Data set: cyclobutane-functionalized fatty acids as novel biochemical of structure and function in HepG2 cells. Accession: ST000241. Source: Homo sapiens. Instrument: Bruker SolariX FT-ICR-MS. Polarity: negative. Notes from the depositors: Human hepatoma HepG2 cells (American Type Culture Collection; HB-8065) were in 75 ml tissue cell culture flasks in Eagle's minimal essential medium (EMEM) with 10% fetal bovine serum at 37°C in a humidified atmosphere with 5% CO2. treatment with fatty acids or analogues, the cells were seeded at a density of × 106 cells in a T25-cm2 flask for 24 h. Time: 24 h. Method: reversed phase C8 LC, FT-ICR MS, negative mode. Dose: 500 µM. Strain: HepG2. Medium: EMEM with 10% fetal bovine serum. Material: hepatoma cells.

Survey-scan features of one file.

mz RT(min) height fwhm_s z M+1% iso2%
1021.773 27.69 1.9e5 34 - - -
1022.777 27.70 2.0e5 14 - - -
943.731 27.72 5.2e5 16 1 67 -
1033.827 27.72 1.8e5 28 - - -
995.759 27.73 4.4e5 32 1 76 -
918.721 27.73 3.5e5 25 - - -
970.749 27.73 2.8e5 26 - - -
772.558 27.73 2.2e5 19 - - -
239.521 27.75 7.6e5 7 - - -
955.707 27.78 3.1e5 8 1 66 -
998.778 27.78 2.7e5 35 - - -
770.551 27.81 1.3e6 22 1 49 -
744.554 27.81 4.8e5 22 1 44 -
1464.033 27.81 4.0e5 14 1 82 51
745.523 27.81 2.1e5 18 - - -
744.563 27.81 2.0e5 23 1 54 -
1490.040 27.81 2.0e5 13 1 78 -
248.194 27.82 3.6e5 22 3 46 -
718.556 27.82 2.6e5 20 1 34 -
1450.016 27.82 1.9e5 22 1 84 -
744.537 27.84 6.5e6 22 1 45 -
997.775 27.84 4.2e5 32 - - -
933.748 27.84 3.1e5 12 1 49 -
786.507 27.84 2.5e5 17 - - -
359.277 27.84 2.3e5 18 - - -
1619.232 27.84 2.1e5 22 1 129 -
718.523 27.85 1.5e7 21 1 42 9
239.521 27.85 9.6e5 17 3 41 -
1438.013 27.85 4.4e5 15 1 93 51
1645.251 27.85 1.9e5 24 - - -
744.520 27.87 4.7e5 22 - - -
1593.210 27.87 1.9e5 23 1 107 -
746.543 27.88 7.4e5 22 - - -
894.723 27.90 5.7e5 37 - - -
721.532 27.91 3.3e5 18 - - -
1647.266 27.93 2.9e5 13 1 92 -
796.565 27.93 2.2e5 33 - - -
1621.245 27.97 3.3e5 17 1 113 56
1595.224 27.97 1.8e5 19 - - -
947.720 27.99 2.3e5 13 - - -
